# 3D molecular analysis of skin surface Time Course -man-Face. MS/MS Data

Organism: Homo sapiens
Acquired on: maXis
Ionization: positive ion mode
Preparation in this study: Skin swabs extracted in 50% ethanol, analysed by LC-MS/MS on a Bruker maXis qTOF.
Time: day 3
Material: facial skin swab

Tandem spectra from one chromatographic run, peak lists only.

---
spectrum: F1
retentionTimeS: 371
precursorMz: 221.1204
masses: [119.0815, 121.0399, 163.1441, 165.0538, 179.1067, 205.1637, 219.1170, 219.1671, 219.2113, 221.1176]
heights: [383, 316, 233, 291, 616, 208, 250, 300, 200, 999]

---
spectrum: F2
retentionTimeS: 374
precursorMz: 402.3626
masses: [133.0869, 165.0363, 240.2384, 283.2644, 284.2627, 285.2656, 319.2846, 320.2841, 334.2023, 400.3451]
heights: [72, 94, 68, 566, 219, 83, 109, 215, 84, 999]

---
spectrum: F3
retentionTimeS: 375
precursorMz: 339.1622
masses: [142.9365, 144.9368, 179.0068, 181.0738, 203.1731, 297.1467, 298.7201, 337.1054, 337.1858, 337.2364]
heights: [999, 213, 263, 155, 178, 163, 170, 159, 166, 217]

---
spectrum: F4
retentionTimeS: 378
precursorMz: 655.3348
masses: [317.2330, 339.1491, 366.1421, 445.2145, 520.6127, 580.9868, 618.3601, 631.0201, 652.0408, 655.3260]
heights: [184, 254, 203, 184, 184, 203, 173, 210, 195, 999]

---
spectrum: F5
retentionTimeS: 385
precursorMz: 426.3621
masses: [117.0916, 150.1366, 181.2076, 183.1687, 227.1859, 309.2780, 318.6778, 322.3121, 385.1877, 426.3559]
heights: [280, 212, 212, 207, 212, 551, 212, 236, 221, 999]

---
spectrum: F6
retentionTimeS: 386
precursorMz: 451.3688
masses: [86.9422, 93.0552, 133.0846, 177.1143, 196.1230, 203.1362, 301.2709, 327.1504, 332.0102, 399.2750]
heights: [628, 999, 699, 628, 628, 642, 628, 614, 728, 628]

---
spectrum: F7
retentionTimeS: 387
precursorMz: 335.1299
masses: [240.2626, 252.2805, 261.1968, 273.1287, 279.0582, 293.2073, 295.1635, 296.1785, 333.3401, 335.1261]
heights: [120, 182, 133, 140, 130, 146, 535, 188, 178, 999]

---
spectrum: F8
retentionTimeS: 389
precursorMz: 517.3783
masses: [181.0820, 287.1558, 314.2065, 347.2017, 397.7696, 497.7332, 503.5983, 514.9604, 515.2823, 517.3723]
heights: [106, 106, 120, 125, 122, 115, 151, 243, 216, 999]

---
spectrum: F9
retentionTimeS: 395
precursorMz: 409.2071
masses: [156.9730, 179.2333, 212.9769, 341.2050, 358.2303, 358.7343, 359.2440, 372.2288, 406.1903, 406.7064]
heights: [412, 458, 427, 404, 961, 999, 610, 412, 450, 564]

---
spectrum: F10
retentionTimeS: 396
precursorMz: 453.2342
masses: [99.9678, 142.9450, 151.0327, 199.1193, 207.1868, 271.1549, 402.2548, 402.7542, 450.2227, 453.2276]
heights: [33, 32, 45, 32, 33, 32, 94, 91, 33, 999]

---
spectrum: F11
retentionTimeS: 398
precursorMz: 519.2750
masses: [124.0784, 200.0615, 210.1109, 222.1354, 468.2992, 468.7891, 469.2858, 470.8421, 516.2534, 517.3699]
heights: [259, 227, 297, 297, 502, 610, 999, 254, 437, 837]

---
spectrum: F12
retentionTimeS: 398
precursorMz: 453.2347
masses: [189.0497, 198.9876, 251.8886, 274.1262, 285.1522, 386.1805, 389.2412, 395.1852, 402.2585, 402.7903]
heights: [718, 788, 753, 718, 718, 666, 858, 876, 999, 771]

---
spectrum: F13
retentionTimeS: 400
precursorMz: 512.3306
masses: [144.0754, 223.1720, 257.2490, 338.2444, 381.1672, 475.3966, 482.9906, 501.3285, 510.3176, 510.4187]
heights: [821, 805, 805, 870, 805, 982, 790, 999, 838, 790]

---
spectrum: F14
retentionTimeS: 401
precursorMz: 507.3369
masses: [105.0702, 127.0378, 236.1281, 281.1068, 343.3109, 463.1736, 494.2797, 498.8479, 498.9413, 501.8307]
heights: [752, 662, 687, 662, 778, 778, 869, 687, 856, 999]

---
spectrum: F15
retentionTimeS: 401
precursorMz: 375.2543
masses: [135.0385, 135.1194, 179.1452, 261.1904, 311.2252, 315.1984, 319.3000, 373.1392, 373.2594, 375.2496]
heights: [83, 75, 100, 79, 98, 94, 96, 100, 189, 999]

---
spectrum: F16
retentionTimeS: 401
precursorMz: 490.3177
masses: [90.9856, 133.0843, 199.0860, 315.2585, 387.1748, 420.2314, 471.9443, 479.3128, 479.8246, 487.3570]
heights: [331, 290, 284, 296, 337, 260, 301, 301, 284, 999]

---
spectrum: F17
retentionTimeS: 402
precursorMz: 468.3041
masses: [133.0844, 147.8386, 221.1254, 298.1702, 305.7372, 338.2300, 354.1640, 385.1732, 464.6744, 468.2975]
heights: [58, 66, 52, 51, 66, 67, 63, 100, 54, 999]

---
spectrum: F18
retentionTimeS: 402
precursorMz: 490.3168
masses: [210.1169, 277.1832, 301.1677, 320.2149, 339.1604, 451.1988, 472.3383, 487.2359, 487.8145, 488.3632]
heights: [567, 555, 937, 579, 851, 925, 567, 999, 555, 986]

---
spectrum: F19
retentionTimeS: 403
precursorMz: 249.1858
masses: [93.0666, 102.1156, 130.1682, 167.0337, 215.1694, 240.2964, 249.1829]
heights: [221, 38, 214, 221, 259, 244, 999]

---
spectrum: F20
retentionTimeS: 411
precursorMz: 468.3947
masses: [106.0085, 133.0810, 161.1166, 221.1386, 257.2420, 283.1728, 284.1756, 451.3606, 452.3662, 466.2740]
heights: [100, 168, 98, 164, 184, 262, 114, 999, 373, 102]

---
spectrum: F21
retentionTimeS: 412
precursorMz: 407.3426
masses: [133.0851, 161.1245, 177.1099, 178.8365, 214.2394, 221.1422, 239.1485, 257.2505, 297.2391, 407.3394]
heights: [292, 164, 406, 181, 178, 245, 500, 215, 261, 999]

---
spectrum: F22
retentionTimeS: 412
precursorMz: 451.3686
masses: [127.0065, 133.0889, 135.1010, 283.1713, 315.1703, 339.2556, 351.2483, 449.2522, 449.7624, 451.3667]
heights: [535, 717, 525, 646, 535, 525, 838, 747, 585, 999]

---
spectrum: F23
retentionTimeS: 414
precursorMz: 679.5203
masses: [226.9494, 298.9510, 305.9288, 340.2587, 349.1753, 351.2500, 352.2536, 353.1701, 677.3474, 677.4434]
heights: [208, 201, 185, 162, 240, 999, 324, 191, 243, 165]

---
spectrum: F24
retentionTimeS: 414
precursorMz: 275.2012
masses: [158.1174, 163.1116, 176.9705, 255.9392, 261.1428, 273.1096, 275.1978]
heights: [308, 273, 29, 215, 139, 180, 999]

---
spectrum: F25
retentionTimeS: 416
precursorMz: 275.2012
masses: [81.0423, 139.1117, 183.1151, 195.1351, 237.0651, 253.1034, 262.2114, 264.2975, 273.1772, 273.2738]
heights: [713, 999, 603, 555, 666, 682, 571, 555, 729, 777]

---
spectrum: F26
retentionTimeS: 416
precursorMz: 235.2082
masses: [93.0553, 101.9338, 109.1070, 126.0975, 135.1172, 137.1329, 187.9978, 217.2092, 219.2029, 235.2067]
heights: [549, 717, 605, 534, 816, 577, 563, 745, 661, 999]

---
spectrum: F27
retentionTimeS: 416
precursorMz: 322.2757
masses: [109.1008, 147.1135, 154.0715, 249.0038, 284.2426, 296.7525, 303.2298, 316.1004, 320.2150, 322.2715]
heights: [63, 133, 68, 33, 77, 85, 55, 75, 77, 999]

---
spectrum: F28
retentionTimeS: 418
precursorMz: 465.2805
masses: [137.0070, 157.0753, 283.1750, 341.2308, 349.1923, 349.7021, 351.2527, 352.2461, 397.2809, 425.2036]
heights: [715, 460, 568, 480, 490, 480, 999, 666, 451, 441]

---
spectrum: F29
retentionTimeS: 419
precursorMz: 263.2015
masses: [81.8813, 123.9901, 175.1115, 178.9087, 229.1920, 241.1186, 245.2279, 246.2419, 261.1114, 263.1989]
heights: [253, 126, 221, 209, 164, 234, 272, 209, 183, 999]

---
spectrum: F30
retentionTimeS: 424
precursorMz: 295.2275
masses: [91.0939, 135.1149, 205.1213, 226.9494, 253.2111, 277.2164, 278.1683, 285.1796, 293.1669, 295.2255]
heights: [201, 282, 282, 190, 228, 190, 201, 206, 223, 999]

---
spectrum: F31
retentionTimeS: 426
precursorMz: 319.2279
masses: [90.0068, 140.9063, 183.9672, 204.0367, 274.1794, 277.2429, 292.7683, 296.7320, 317.2027, 319.2248]
heights: [79, 51, 63, 57, 62, 76, 59, 53, 300, 999]

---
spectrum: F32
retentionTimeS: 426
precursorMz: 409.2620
masses: [132.9031, 236.9242, 239.1413, 297.1744, 301.2092, 349.1776, 350.2980, 367.1723, 368.1965, 407.2813]
heights: [754, 867, 547, 905, 830, 528, 792, 905, 999, 811]

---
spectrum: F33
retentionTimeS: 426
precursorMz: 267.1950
masses: [101.0576, 110.9694, 113.0590, 121.1036, 147.9330, 223.2526, 226.1375, 229.2204, 242.8614, 267.1928]
heights: [316, 231, 277, 220, 231, 220, 220, 435, 248, 999]

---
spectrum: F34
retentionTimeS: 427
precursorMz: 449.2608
masses: [198.1915, 267.0194, 301.3027, 344.3412, 369.2962, 369.4467, 370.3005, 371.2960, 404.2066, 432.2510]
heights: [38, 36, 40, 44, 999, 65, 294, 88, 38, 37]

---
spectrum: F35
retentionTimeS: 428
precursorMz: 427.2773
masses: [104.8950, 133.0875, 151.0966, 197.8162, 212.7943, 285.2757, 347.3131, 348.3192, 355.1726, 424.2566]
heights: [108, 205, 660, 112, 106, 106, 999, 328, 114, 119]

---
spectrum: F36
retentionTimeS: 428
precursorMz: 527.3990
masses: [387.2499, 413.2617, 454.3018, 471.2344, 485.1891, 505.6510, 524.3189, 525.3475, 525.8572, 527.3948]
heights: [207, 234, 214, 387, 341, 188, 321, 429, 329, 999]

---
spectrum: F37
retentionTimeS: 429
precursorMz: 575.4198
masses: [155.1035, 176.0686, 195.1156, 267.1592, 285.1685, 304.2011, 464.3871, 495.3710, 504.5547, 575.4115]
heights: [44, 39, 40, 39, 99, 43, 39, 68, 45, 999]

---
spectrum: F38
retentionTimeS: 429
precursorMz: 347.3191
masses: [133.0867, 151.0980, 169.0335, 190.1133, 285.1800, 297.3495, 304.2670, 309.2355, 314.8243, 345.2393]
heights: [421, 446, 305, 380, 355, 347, 405, 529, 372, 999]

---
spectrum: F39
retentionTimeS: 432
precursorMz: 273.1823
masses: [107.0234, 109.0965, 135.0407, 138.1330, 179.0839, 186.9675, 229.2133, 230.2199, 248.2295, 273.1783]
heights: [110, 122, 106, 99, 115, 113, 198, 219, 135, 999]

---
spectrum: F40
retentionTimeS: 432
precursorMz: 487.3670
masses: [107.0790, 128.8885, 139.1022, 161.1269, 308.2303, 391.3380, 420.3497, 456.7493, 485.3072, 487.3603]
heights: [40, 38, 36, 39, 44, 40, 47, 37, 40, 999]

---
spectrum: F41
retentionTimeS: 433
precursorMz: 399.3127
masses: [125.8759, 209.1826, 239.1805, 253.2198, 273.1972, 320.8874, 341.1415, 358.7095, 397.1990, 397.2732]
heights: [278, 313, 225, 254, 296, 237, 243, 237, 999, 556]

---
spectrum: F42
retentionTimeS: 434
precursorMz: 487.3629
masses: [351.3182, 407.8906, 408.3892, 419.2845, 425.1654, 485.1208, 485.1790, 485.2906, 485.7667, 487.3578]
heights: [150, 180, 157, 191, 161, 198, 217, 206, 206, 999]

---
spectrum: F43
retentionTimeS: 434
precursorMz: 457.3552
masses: [107.0829, 173.0519, 235.1285, 277.7957, 286.7301, 304.8426, 323.1876, 387.3423, 393.9945, 440.9785]
heights: [811, 830, 905, 999, 773, 735, 905, 735, 754, 905]

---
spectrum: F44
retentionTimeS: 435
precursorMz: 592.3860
masses: [153.0921, 209.0735, 328.1627, 337.6624, 339.2148, 493.4921, 578.0358, 581.8922, 589.3584, 589.8962]
heights: [775, 706, 810, 723, 999, 741, 844, 861, 965, 810]

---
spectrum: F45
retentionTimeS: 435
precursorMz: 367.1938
masses: [119.0815, 125.1314, 136.1787, 144.0825, 146.1107, 165.1024, 247.2383, 365.1311, 365.1926, 365.2638]
heights: [446, 446, 464, 401, 357, 374, 589, 829, 491, 999]

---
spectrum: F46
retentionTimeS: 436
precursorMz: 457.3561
masses: [136.9255, 194.1493, 253.1826, 323.2566, 412.8755, 415.2244, 454.3795, 455.1817, 455.2199, 457.3512]
heights: [125, 136, 97, 122, 92, 106, 109, 106, 97, 999]

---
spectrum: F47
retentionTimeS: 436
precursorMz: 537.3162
masses: [276.1636, 283.1464, 427.1061, 457.3473, 458.1590, 458.3529, 459.3475, 504.3194, 534.3204, 535.2935]
heights: [57, 56, 76, 999, 57, 533, 144, 118, 71, 59]

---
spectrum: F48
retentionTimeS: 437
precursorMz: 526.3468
masses: [308.2204, 309.0036, 376.2219, 391.1989, 480.9117, 483.9280, 490.3150, 515.3442, 523.2562, 524.6001]
heights: [655, 588, 522, 655, 533, 599, 510, 555, 500, 999]

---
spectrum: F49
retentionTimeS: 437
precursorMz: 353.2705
masses: [127.0964, 246.9449, 273.2378, 313.2858, 331.3010, 333.3141, 338.3365, 351.1853, 351.2266, 353.2654]
heights: [120, 133, 130, 112, 143, 112, 115, 107, 117, 999]

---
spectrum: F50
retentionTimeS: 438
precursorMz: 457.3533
masses: [339.3403, 368.9228, 391.9562, 403.8825, 408.3185, 421.3386, 454.3798, 455.3303, 455.3689, 457.3547]
heights: [162, 270, 254, 173, 184, 248, 216, 200, 248, 999]

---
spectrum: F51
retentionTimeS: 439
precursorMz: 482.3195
masses: [197.2206, 211.2046, 226.1709, 276.1575, 294.9251, 373.2211, 412.3062, 480.3930, 480.8031, 482.3154]
heights: [50, 51, 51, 54, 52, 55, 55, 56, 94, 999]

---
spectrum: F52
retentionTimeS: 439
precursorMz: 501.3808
masses: [226.9499, 299.2096, 384.7204, 395.2301, 426.3134, 435.1779, 476.3967, 497.5744, 499.3650, 501.3766]
heights: [330, 196, 234, 180, 217, 163, 201, 196, 355, 999]

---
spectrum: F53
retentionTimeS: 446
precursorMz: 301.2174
masses: [109.0985, 115.1209, 127.1118, 207.2166, 210.8616, 225.2222, 243.2240, 268.7289, 299.1294, 299.1946]
heights: [77, 83, 94, 68, 94, 71, 87, 73, 75, 999]

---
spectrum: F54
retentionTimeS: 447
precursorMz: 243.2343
masses: [95.0821, 111.0825, 139.1140, 149.1263, 154.1357, 160.1407, 201.1752, 215.2456, 223.1929, 243.2331]
heights: [190, 225, 251, 215, 195, 251, 425, 251, 236, 999]

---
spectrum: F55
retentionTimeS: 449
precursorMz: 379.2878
masses: [128.0020, 299.1483, 299.3016, 317.1731, 323.2562, 335.1729, 335.2603, 376.3138, 377.2449, 377.3133]
heights: [424, 565, 515, 484, 999, 474, 434, 464, 444, 716]

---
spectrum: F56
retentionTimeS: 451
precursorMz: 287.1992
masses: [82.9706, 103.0762, 151.9343, 225.2145, 238.8607, 243.2207, 244.2344, 245.2475, 258.2520, 268.2657]
heights: [118, 118, 144, 227, 162, 133, 999, 130, 133, 127]

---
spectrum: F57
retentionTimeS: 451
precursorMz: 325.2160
masses: [95.0509, 191.1791, 246.2440, 264.2160, 272.3068, 280.2191, 287.1909, 322.2333, 323.2521, 323.6503]
heights: [238, 211, 261, 198, 216, 211, 437, 202, 999, 202]

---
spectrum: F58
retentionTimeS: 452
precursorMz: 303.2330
masses: [121.0991, 133.0957, 175.1084, 202.0710, 234.0469, 265.2137, 269.2187, 271.2210, 283.2633, 303.2301]
heights: [156, 168, 160, 164, 232, 156, 140, 204, 148, 999]

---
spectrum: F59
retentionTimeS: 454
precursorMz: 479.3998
masses: [87.9547, 133.0829, 283.1773, 285.2846, 312.3253, 380.2935, 392.3932, 413.0733, 413.3080, 477.3289]
heights: [689, 878, 706, 999, 706, 706, 723, 861, 706, 810]

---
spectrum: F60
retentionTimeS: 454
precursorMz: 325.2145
masses: [159.9997, 165.1614, 194.9237, 229.8760, 245.2148, 263.2371, 279.2247, 282.1791, 284.0142, 325.2109]
heights: [171, 188, 122, 129, 139, 122, 143, 150, 185, 999]

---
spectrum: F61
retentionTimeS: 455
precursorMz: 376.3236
masses: [105.1234, 265.2499, 278.1387, 290.9290, 309.9420, 321.0813, 321.3132, 323.1889, 360.1147, 373.8015]
heights: [550, 949, 749, 999, 899, 849, 949, 774, 949, 600]

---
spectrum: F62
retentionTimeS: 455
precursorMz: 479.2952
masses: [177.1109, 207.0988, 225.0436, 243.2370, 347.1910, 352.2380, 422.1317, 463.2730, 477.2481, 479.2915]
heights: [217, 240, 234, 205, 228, 337, 240, 251, 217, 999]

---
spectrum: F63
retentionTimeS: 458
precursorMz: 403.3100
masses: [119.0835, 171.1360, 172.1445, 173.1516, 319.1924, 335.2413, 355.2348, 358.3086, 401.4285, 401.7636]
heights: [181, 999, 164, 164, 164, 306, 172, 314, 211, 190]

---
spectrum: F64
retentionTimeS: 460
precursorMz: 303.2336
masses: [119.0296, 123.0189, 232.8308, 240.2321, 241.1429, 263.9352, 293.1873, 301.1306, 301.2053, 301.2955]
heights: [670, 624, 568, 999, 386, 409, 454, 511, 942, 477]

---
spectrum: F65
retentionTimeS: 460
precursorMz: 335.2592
masses: [219.1380, 222.1417, 248.9504, 287.1964, 291.2310, 319.1920, 325.2069, 333.1613, 333.2466, 333.2812]
heights: [589, 589, 575, 479, 575, 999, 520, 575, 452, 629]

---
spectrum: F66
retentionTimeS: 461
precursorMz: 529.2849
masses: [130.1140, 142.9394, 287.1964, 307.2182, 310.2782, 405.3195, 425.3246, 450.3179, 521.9864, 529.2795]
heights: [71, 68, 70, 76, 76, 64, 71, 113, 73, 999]

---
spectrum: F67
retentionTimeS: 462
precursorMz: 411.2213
masses: [142.9359, 205.0273, 249.1986, 261.0685, 345.1668, 345.2388, 347.2557, 384.3919, 408.4550, 409.2277]
heights: [409, 554, 397, 445, 578, 542, 999, 457, 409, 494]

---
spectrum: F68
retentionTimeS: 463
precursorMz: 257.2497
masses: [109.1048, 115.0760, 131.1055, 135.1263, 143.1070, 181.1513, 191.1709, 221.1872, 221.2227, 257.2464]
heights: [306, 321, 314, 430, 474, 284, 284, 262, 277, 999]

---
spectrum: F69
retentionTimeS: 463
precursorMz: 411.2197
masses: [112.0263, 135.0962, 264.2032, 301.1568, 301.2044, 343.2241, 345.1645, 345.1941, 354.1559, 411.2137]
heights: [204, 229, 204, 235, 347, 194, 204, 204, 240, 999]

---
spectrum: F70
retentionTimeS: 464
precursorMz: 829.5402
masses: [313.2082, 325.2140, 345.2328, 373.2501, 436.1314, 447.3167, 502.2759, 694.4597, 757.9538, 795.9922]
heights: [731, 803, 946, 714, 714, 999, 750, 875, 821, 892]

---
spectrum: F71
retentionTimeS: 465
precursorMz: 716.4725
masses: [343.3252, 347.2661, 485.1136, 578.4229, 615.6953, 687.1414, 702.2387, 713.4564, 714.9646, 716.4653]
heights: [505, 494, 463, 494, 515, 526, 768, 473, 473, 999]

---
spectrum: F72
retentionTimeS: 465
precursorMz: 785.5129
masses: [201.1184, 263.2947, 357.2675, 375.2022, 405.2262, 422.3510, 446.9253, 674.7288, 716.4501, 783.4774]
heights: [722, 758, 684, 684, 703, 999, 851, 962, 906, 722]

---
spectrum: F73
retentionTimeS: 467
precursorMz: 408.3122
masses: [192.1336, 206.1526, 221.1713, 222.1795, 248.1576, 250.1774, 266.1717, 267.1714, 339.2357, 362.2971]
heights: [194, 327, 772, 460, 281, 999, 390, 200, 224, 263]

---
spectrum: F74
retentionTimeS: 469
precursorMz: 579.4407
masses: [147.1183, 221.1371, 223.1752, 284.1821, 301.2098, 302.2151, 303.2193, 528.9849, 577.4067, 579.4329]
heights: [51, 74, 50, 61, 460, 177, 70, 51, 57, 999]

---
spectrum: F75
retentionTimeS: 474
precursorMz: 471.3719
masses: [151.9274, 191.1741, 193.2381, 209.1229, 260.1273, 268.9710, 328.2139, 335.2719, 467.5494, 471.3663]
heights: [31, 30, 30, 31, 34, 36, 26, 29, 37, 999]

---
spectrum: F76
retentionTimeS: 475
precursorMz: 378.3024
masses: [109.0634, 109.1009, 154.9598, 184.9810, 227.0484, 238.9075, 339.1680, 343.3410, 357.2009, 358.0779]
heights: [944, 592, 999, 592, 666, 944, 684, 537, 795, 740]

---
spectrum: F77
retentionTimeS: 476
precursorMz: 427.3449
masses: [135.0478, 205.1924, 220.2117, 275.2381, 298.9920, 348.2593, 424.4241, 425.2404, 425.2927, 427.3387]
heights: [76, 84, 95, 74, 84, 66, 69, 72, 150, 999]

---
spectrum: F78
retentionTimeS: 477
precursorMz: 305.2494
masses: [83.0577, 176.2109, 179.1957, 207.0867, 265.2455, 286.2993, 303.1461]
heights: [999, 825, 391, 261, 760, 847, 825]

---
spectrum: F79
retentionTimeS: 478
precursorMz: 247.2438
masses: [135.0661, 135.1239, 153.1536, 163.1501, 168.9995, 177.1633, 229.2028, 233.1007, 245.0618]
heights: [716, 516, 550, 883, 550, 999, 732, 616, 583]

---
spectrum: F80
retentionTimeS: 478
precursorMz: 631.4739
masses: [186.1192, 312.8386, 327.2239, 359.2530, 410.3831, 568.4432, 597.3687, 629.3456, 629.4977, 631.4666]
heights: [185, 137, 319, 191, 134, 134, 169, 169, 134, 999]

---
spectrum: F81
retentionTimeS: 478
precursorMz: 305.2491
masses: [112.0242, 187.1063, 264.1321, 265.2622, 291.9477, 303.2120]
heights: [999, 94, 490, 415, 603, 584]

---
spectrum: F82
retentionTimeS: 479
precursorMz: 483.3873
masses: [283.1493, 288.2864, 321.2696, 342.0508, 369.2737, 409.3518, 417.4086, 481.3589, 481.4214, 481.8093]
heights: [289, 289, 393, 282, 337, 344, 331, 999, 337, 337]

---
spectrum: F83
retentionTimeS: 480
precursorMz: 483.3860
masses: [132.8411, 241.2140, 307.0995, 350.2792, 373.2241, 383.3545, 465.4212, 469.6602, 481.1382, 481.3602]
heights: [171, 167, 167, 184, 167, 184, 155, 188, 155, 999]

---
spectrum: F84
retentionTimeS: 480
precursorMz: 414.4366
masses: [176.9809, 267.9305, 279.2248, 343.2395, 348.2000, 349.2817, 396.4253, 397.4300, 412.2892, 414.4311]
heights: [173, 177, 181, 169, 262, 282, 310, 181, 218, 999]

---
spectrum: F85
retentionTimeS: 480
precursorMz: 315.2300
masses: [159.1324, 173.8991, 236.2384, 272.2650, 273.2683, 282.2060, 296.2898, 312.3711, 313.1314, 315.2254]
heights: [74, 69, 67, 137, 81, 65, 83, 94, 63, 999]

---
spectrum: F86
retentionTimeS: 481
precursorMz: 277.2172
masses: [107.0834, 137.0445, 149.0295, 170.0030, 217.0515, 236.1440, 251.8420, 275.1232]
heights: [850, 999, 744, 489, 361, 893, 106, 787]

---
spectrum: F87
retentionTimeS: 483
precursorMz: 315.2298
masses: [97.0978, 144.1187, 153.8373, 207.1105, 254.2484, 272.2653, 274.3118, 313.2379, 313.3682, 315.2275]
heights: [150, 128, 99, 187, 122, 122, 148, 116, 105, 999]

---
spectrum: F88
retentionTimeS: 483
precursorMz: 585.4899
masses: [155.1261, 227.9494, 315.2231, 349.2826, 444.8220, 515.2386, 517.2465, 554.3411, 573.2343, 582.3621]
heights: [304, 232, 999, 278, 237, 242, 268, 263, 273, 469]

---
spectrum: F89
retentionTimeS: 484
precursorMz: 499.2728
masses: [142.9380, 226.9484, 272.7939, 381.2806, 382.2814, 439.3167, 466.3192, 466.8294, 497.3595, 499.2668]
heights: [226, 229, 96, 299, 155, 193, 173, 158, 266, 999]

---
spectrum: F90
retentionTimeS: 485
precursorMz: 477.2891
masses: [246.2073, 274.0807, 283.2638, 397.3307, 398.3254, 411.2113, 434.1857, 445.7704, 474.8037, 475.2023]
heights: [258, 213, 208, 999, 410, 208, 270, 264, 298, 225]

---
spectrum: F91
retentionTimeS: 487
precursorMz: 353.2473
masses: [208.1359, 213.0110, 247.9423, 261.9654, 313.2939, 315.2306, 331.3141, 351.2023, 351.2823, 353.2426]
heights: [120, 138, 123, 138, 186, 227, 186, 158, 217, 999]

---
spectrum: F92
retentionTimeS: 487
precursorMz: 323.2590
masses: [165.0074, 187.1030, 213.2115, 265.1351, 271.0891, 307.1505, 319.8932, 321.1866, 321.2418, 321.2837]
heights: [999, 863, 817, 886, 840, 999, 954, 886, 795, 886]

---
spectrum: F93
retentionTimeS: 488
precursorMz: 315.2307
masses: [149.0529, 218.1101, 223.0078, 235.1680, 241.1852, 257.2386, 271.2595, 275.2338, 280.7790]
heights: [673, 652, 326, 999, 734, 673, 775, 979, 530]

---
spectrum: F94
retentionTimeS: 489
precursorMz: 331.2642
masses: [265.2517, 269.2635, 274.1781, 280.8990, 292.2564, 307.1749, 329.1468, 329.2294, 331.2630]
heights: [120, 452, 273, 43, 376, 307, 316, 213, 999]

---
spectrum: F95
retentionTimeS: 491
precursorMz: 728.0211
masses: [185.1266, 254.8727, 455.1890, 590.3114, 669.3987, 683.7439, 702.3915, 712.9436, 719.3938, 726.5033]
heights: [999, 775, 810, 844, 948, 948, 879, 827, 844, 827]

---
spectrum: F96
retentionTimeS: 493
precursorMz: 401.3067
masses: [150.1514, 245.9166, 269.8724, 341.2344, 345.4164, 398.3356, 399.2595, 399.2992, 399.3372]
heights: [395, 93, 337, 360, 616, 999, 279, 430, 430]

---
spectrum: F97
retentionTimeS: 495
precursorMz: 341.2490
masses: [240.2319, 243.1001, 279.2509, 301.1987, 326.2514, 339.1530, 339.2535, 339.2776]
heights: [686, 783, 724, 548, 724, 999, 686, 822]

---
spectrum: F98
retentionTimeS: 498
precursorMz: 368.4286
masses: [131.1331, 135.1219, 185.1461, 189.0500, 235.9540, 305.1216, 311.3062, 313.2090, 349.3424, 368.4235]
heights: [82, 73, 52, 66, 58, 70, 57, 55, 60, 999]

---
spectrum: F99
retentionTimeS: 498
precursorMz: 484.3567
masses: [129.0559, 185.1269, 214.1623, 352.8916, 481.3592, 481.7534, 482.2672, 482.3592, 482.7809, 484.3524]
heights: [484, 536, 474, 463, 947, 999, 679, 814, 463, 546]

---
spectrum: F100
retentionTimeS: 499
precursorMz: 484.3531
masses: [115.1125, 173.1545, 214.1505, 273.2014, 481.2552, 481.3463, 481.7603, 482.2477, 482.3769, 482.7723]
heights: [276, 311, 294, 400, 605, 452, 576, 323, 999, 300]

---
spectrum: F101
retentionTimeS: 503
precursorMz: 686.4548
masses: [430.9225, 465.2184, 620.4158, 621.9387, 651.4312, 670.4035, 675.4478, 683.9576, 684.4225, 684.9202]
heights: [661, 676, 793, 632, 632, 705, 837, 808, 999, 735]

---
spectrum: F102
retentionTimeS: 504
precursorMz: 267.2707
masses: [109.1004, 113.0946, 145.0970, 181.1886, 205.2004, 223.2013, 244.8652, 247.1754, 265.1159, 265.1742]
heights: [999, 627, 531, 340, 319, 383, 234, 404, 340, 255]

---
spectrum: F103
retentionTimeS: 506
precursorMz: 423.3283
masses: [153.0571, 156.9524, 167.0384, 213.0458, 214.2414, 286.9995, 297.2176, 329.2334, 341.2036, 418.4529]
heights: [843, 799, 888, 866, 777, 955, 977, 910, 999, 777]

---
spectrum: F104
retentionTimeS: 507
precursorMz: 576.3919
masses: [113.1286, 437.1838, 465.2872, 533.8749, 540.3464, 565.4013, 565.8903, 573.5236, 573.9053, 574.4288]
heights: [646, 500, 585, 573, 512, 561, 488, 646, 999, 597]

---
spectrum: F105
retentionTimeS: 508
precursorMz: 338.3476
masses: [121.1055, 207.1554, 226.9429, 236.2441, 256.2601, 293.2957, 321.3235, 338.3437]
heights: [486, 34, 149, 216, 263, 155, 203, 999]

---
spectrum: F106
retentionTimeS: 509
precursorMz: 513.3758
masses: [125.0961, 185.1369, 226.9465, 229.2143, 243.1786, 257.2474, 258.2368, 371.2431, 510.3455, 511.8461]
heights: [282, 635, 402, 467, 461, 999, 489, 418, 282, 320]

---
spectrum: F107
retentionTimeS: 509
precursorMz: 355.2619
masses: [98.0985, 158.9669, 195.1769, 213.1079, 216.2603, 245.8920, 276.2763, 313.2890, 339.3404, 355.2598]
heights: [97, 115, 93, 108, 110, 110, 125, 104, 104, 999]

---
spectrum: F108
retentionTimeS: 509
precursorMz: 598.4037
masses: [240.2353, 281.2342, 463.1830, 515.3688, 554.6074, 562.8610, 595.9459, 596.6263, 596.8966, 598.3967]
heights: [313, 265, 295, 289, 271, 277, 367, 295, 277, 999]

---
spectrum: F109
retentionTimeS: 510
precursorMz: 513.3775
masses: [148.9952, 185.1336, 214.1580, 272.1928, 314.2314, 429.2849, 487.3297, 510.3473, 510.8418, 511.3541]
heights: [446, 395, 352, 417, 424, 402, 410, 841, 999, 481]

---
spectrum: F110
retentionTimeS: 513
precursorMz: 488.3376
masses: [226.9499, 243.1498, 246.2695, 254.1398, 280.8668, 345.7902, 355.2660, 422.2375, 443.3612, 478.3438]
heights: [731, 999, 696, 874, 713, 696, 767, 749, 856, 767]

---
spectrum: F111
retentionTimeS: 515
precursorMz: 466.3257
masses: [226.9517, 316.7014, 329.1835, 330.2387, 353.1637, 399.2466, 408.2607, 463.3441, 463.4298, 464.3086]
heights: [878, 809, 706, 637, 809, 844, 706, 878, 895, 999]

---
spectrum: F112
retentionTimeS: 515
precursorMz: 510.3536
masses: [135.0359, 295.2519, 298.2209, 307.8944, 376.8385, 379.3657, 462.1838, 508.3246, 508.3987, 508.4682]
heights: [954, 772, 976, 840, 999, 931, 795, 976, 818, 795]

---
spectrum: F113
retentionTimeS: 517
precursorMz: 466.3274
masses: [170.9923, 176.8480, 226.9487, 240.1203, 255.2318, 425.3297, 456.8676, 463.3576, 463.4126, 464.3513]
heights: [660, 446, 482, 768, 624, 624, 999, 500, 446, 821]

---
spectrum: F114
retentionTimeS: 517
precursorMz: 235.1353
masses: [102.8620, 149.8244, 176.1024, 196.0168, 197.8770]
heights: [738, 673, 630, 999, 369]

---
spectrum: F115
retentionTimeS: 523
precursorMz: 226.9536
masses: [90.9950, 127.9659, 142.9928, 158.9598, 183.0906, 191.1819, 212.0975, 225.0728]
heights: [166, 250, 153, 999, 157, 278, 134, 185]

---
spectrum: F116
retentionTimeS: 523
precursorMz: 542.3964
masses: [117.0897, 185.1270, 214.1531, 215.1580, 235.1577, 283.7159, 347.2883, 373.3163, 387.2729, 539.4037]
heights: [480, 289, 999, 381, 401, 315, 434, 296, 322, 486]

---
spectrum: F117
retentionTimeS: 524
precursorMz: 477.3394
masses: [226.9519, 239.1504, 264.2844, 305.1597, 413.2636, 475.2855, 475.3297, 475.3752, 475.8049, 477.3421]
heights: [238, 339, 387, 291, 285, 285, 321, 291, 244, 999]

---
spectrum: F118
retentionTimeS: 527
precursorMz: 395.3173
masses: [120.0854, 177.0104, 233.2232, 310.7313, 325.2249, 327.2236, 329.2424, 361.3437, 393.1989, 395.3137]
heights: [216, 164, 184, 168, 180, 212, 212, 168, 164, 999]
